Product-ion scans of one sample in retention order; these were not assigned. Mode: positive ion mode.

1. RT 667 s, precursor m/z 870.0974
81.0308 (23), 87.0457 (25), 115.0773 (25), 117.0953 (27), 200.1203 (100), 203.1293 (47), 229.1448 (48), 258.1631 (64), 867.5673 (34), 870.0985 (25)

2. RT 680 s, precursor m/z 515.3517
169.9182 (13), 256.2630 (22), 265.2733 (14), 275.2761 (14), 318.8436 (15), 357.2172 (14), 397.8461 (14), 513.3990 (15), 513.5233 (16), 515.3514 (100)

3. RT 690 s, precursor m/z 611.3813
87.0456 (15), 255.2294 (16), 278.2119 (15), 304.9696 (16), 450.8937 (15), 549.0067 (14), 565.5596 (15), 589.3730 (15), 609.3430 (100), 609.5858 (19)

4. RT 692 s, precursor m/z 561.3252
168.0731 (15), 184.0661 (16), 264.2786 (15), 282.2750 (16), 404.2633 (17), 515.3138 (16), 559.3785 (89), 559.4607 (20), 559.5187 (83), 561.3214 (100)

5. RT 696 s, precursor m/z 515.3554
102.0979 (15), 175.1556 (19), 241.2136 (13), 256.2637 (31), 283.2598 (35), 300.2952 (13), 318.7905 (15), 346.2534 (14), 513.5258 (14), 515.3539 (100)

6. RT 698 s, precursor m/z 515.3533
58.0372 (13), 132.8557 (13), 135.1082 (13), 270.2035 (15), 280.2979 (15), 283.3212 (14), 469.3514 (14), 512.5479 (14), 513.3862 (15), 515.3541 (100)

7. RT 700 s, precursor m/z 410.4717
80.9486 (11), 131.0748 (13), 170.0993 (12), 186.2180 (10), 233.1561 (9), 270.2792 (11), 294.3217 (12), 326.3337 (10), 371.1498 (11), 410.4715 (100)

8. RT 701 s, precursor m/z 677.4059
107.0512 (12), 117.0885 (16), 219.2086 (13), 251.0898 (15), 561.3728 (14), 607.3943 (18), 612.3623 (13), 664.3275 (13), 674.5779 (13), 677.4055 (100)

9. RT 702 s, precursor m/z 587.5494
233.1259 (12), 306.1255 (13), 362.1881 (20), 418.2495 (37), 474.3123 (100), 475.3170 (28), 530.3760 (19), 531.3853 (31), 585.6165 (15), 587.5500 (48)

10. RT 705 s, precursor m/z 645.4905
152.0622 (11), 157.1188 (9), 176.0663 (10), 190.9654 (10), 204.9897 (10), 264.2636 (30), 323.1838 (9), 578.2246 (10), 608.4194 (100), 609.4176 (16)

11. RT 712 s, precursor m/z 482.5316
101.0640 (13), 227.0501 (12), 230.2453 (19), 254.2861 (30), 284.2963 (11), 464.5173 (13), 466.5143 (11), 479.5445 (13), 480.5486 (83), 482.5288 (100)

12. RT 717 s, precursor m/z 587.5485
162.9962 (10), 242.2889 (10), 323.1562 (11), 330.1978 (12), 352.3085 (13), 455.4944 (11), 514.3650 (14), 520.2833 (13), 584.6066 (13), 587.5505 (100)

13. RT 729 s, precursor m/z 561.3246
137.0565 (16), 201.0426 (19), 282.2816 (22), 299.2697 (15), 310.3087 (16), 431.3615 (20), 494.0841 (14), 559.3832 (73), 559.5176 (57), 561.3198 (100)

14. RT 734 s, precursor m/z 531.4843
210.9961 (11), 255.1916 (11), 277.1422 (11), 284.2960 (15), 290.1951 (11), 335.1649 (11), 529.4109 (10), 529.5096 (13), 529.5443 (18), 531.4838 (100)

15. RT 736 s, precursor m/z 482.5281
226.2503 (24), 254.2830 (38), 255.2258 (8), 256.2641 (15), 281.0435 (8), 433.2646 (9), 464.5243 (12), 465.5157 (11), 480.5495 (100), 482.5302 (32)

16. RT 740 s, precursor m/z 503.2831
200.0683 (17), 308.3503 (18), 314.2318 (16), 357.2659 (18), 399.2307 (29), 433.2166 (16), 457.2841 (43), 483.9644 (18), 501.5223 (18), 503.2812 (100)

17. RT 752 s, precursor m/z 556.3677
161.1165 (71), 205.1048 (83), 216.9311 (79), 254.2818 (75), 255.2940 (69), 269.3198 (100), 271.1203 (71), 495.5686 (75), 554.4129 (68), 554.5630 (72)

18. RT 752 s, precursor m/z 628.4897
198.0435 (10), 304.0061 (10), 313.2742 (11), 318.9998 (11), 382.9688 (10), 538.8414 (11), 560.5010 (100), 561.5066 (48), 562.5123 (16), 626.7458 (10)

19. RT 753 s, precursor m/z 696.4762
87.0444 (10), 95.0998 (10), 109.1033 (14), 311.3017 (15), 335.2128 (9), 557.6727 (9), 560.5016 (100), 561.5046 (41), 564.5331 (9), 693.6127 (11)

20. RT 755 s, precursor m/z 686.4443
109.1051 (10), 221.0868 (11), 280.2613 (14), 475.3737 (13), 498.0137 (10), 560.5009 (100), 560.5751 (11), 561.5046 (34), 656.5712 (11), 686.4433 (13)

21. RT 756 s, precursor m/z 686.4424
181.1191 (12), 183.2037 (11), 204.1373 (13), 282.2785 (13), 300.2910 (16), 560.5001 (100), 561.5071 (19), 617.8931 (11), 682.7174 (11), 686.4398 (29)

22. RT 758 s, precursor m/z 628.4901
264.2645 (7), 314.2817 (8), 327.2579 (9), 334.9986 (10), 502.5376 (9), 521.6158 (8), 560.5002 (100), 561.5054 (34), 562.5241 (15), 585.3977 (8)

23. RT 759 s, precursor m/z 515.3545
52.9827 (13), 175.1006 (15), 256.2686 (18), 283.2665 (14), 295.0039 (11), 296.1043 (11), 436.1974 (12), 469.3113 (25), 471.3364 (15), 515.3552 (100)

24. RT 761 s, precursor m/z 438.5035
87.0491 (19), 123.0389 (14), 136.0786 (12), 191.9016 (13), 201.0117 (12), 239.1376 (12), 244.2955 (15), 396.8760 (11), 400.1180 (10), 438.5043 (100)

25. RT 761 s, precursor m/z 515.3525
133.0854 (14), 170.9979 (14), 217.0805 (15), 218.9237 (15), 256.2668 (17), 283.2668 (26), 315.1845 (15), 512.5156 (19), 513.5266 (16), 515.3553 (100)

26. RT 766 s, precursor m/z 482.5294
226.2537 (11), 228.2648 (19), 230.2512 (12), 240.2633 (9), 254.2852 (19), 256.2661 (13), 283.3217 (16), 480.5109 (11), 480.5496 (100), 482.5325 (63)

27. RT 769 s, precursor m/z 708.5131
495.2669 (56), 496.2813 (33), 551.3250 (72), 552.3301 (28), 607.3911 (65), 608.3936 (45), 663.4589 (100), 664.4507 (76), 665.4631 (20), 706.4993 (19)

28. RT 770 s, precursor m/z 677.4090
439.2063 (19), 495.2673 (100), 496.2726 (41), 551.3298 (73), 552.3290 (34), 607.3915 (58), 608.3897 (16), 663.4519 (54), 664.4534 (19), 677.4079 (34)

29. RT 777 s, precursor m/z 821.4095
104.1042 (16), 125.0980 (15), 154.1143 (13), 155.1302 (15), 160.0786 (24), 163.1261 (18), 341.1939 (13), 685.4336 (100), 686.4404 (44), 687.4396 (26)

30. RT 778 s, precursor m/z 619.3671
215.1601 (19), 284.9469 (22), 476.2941 (20), 490.1720 (21), 515.4478 (20), 594.4086 (19), 616.5948 (43), 617.4705 (31), 617.5827 (22), 619.3674 (100)

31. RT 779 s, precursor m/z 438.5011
85.1105 (18), 214.2569 (11), 222.9827 (15), 226.2478 (10), 283.2612 (10), 289.1665 (10), 290.7201 (15), 436.1752 (11), 436.4741 (13), 438.5012 (100)

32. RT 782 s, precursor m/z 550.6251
115.1113 (9), 133.0824 (8), 213.0071 (8), 293.2909 (8), 310.3036 (8), 354.9746 (8), 508.5912 (8), 509.5503 (18), 519.8466 (8), 550.6230 (100)

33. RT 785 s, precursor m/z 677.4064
439.2039 (15), 495.2646 (63), 496.2658 (16), 551.3291 (98), 552.3317 (30), 607.3929 (100), 608.3939 (22), 663.4542 (73), 664.4495 (15), 677.4102 (21)

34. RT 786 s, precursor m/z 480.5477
213.2455 (11), 226.2520 (17), 240.2646 (11), 242.8459 (10), 254.2879 (24), 270.2854 (10), 338.3750 (10), 405.1943 (10), 464.5220 (13), 480.5493 (100)

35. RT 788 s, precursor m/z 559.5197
115.0796 (16), 134.0177 (19), 150.9323 (18), 215.1104 (21), 218.9290 (17), 297.2300 (17), 421.8642 (18), 423.8181 (17), 515.3152 (19), 559.5164 (100)

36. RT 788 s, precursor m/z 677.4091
439.2048 (9), 495.2671 (57), 496.2720 (12), 551.3264 (100), 552.3285 (22), 607.3932 (95), 608.3974 (23), 663.4479 (32), 664.4528 (14), 677.4072 (19)

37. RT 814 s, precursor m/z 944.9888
112.0609 (66), 323.0703 (68), 360.7080 (100), 782.4592 (57), 786.1612 (57), 792.4048 (59), 800.1343 (78), 829.8122 (65), 835.6517 (83), 945.0000 (72)

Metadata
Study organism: Homo sapiens
Acquired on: maXis
Preparation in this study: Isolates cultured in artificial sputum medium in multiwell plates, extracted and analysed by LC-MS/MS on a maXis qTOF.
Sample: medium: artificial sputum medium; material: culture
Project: CF Strains ASM Media
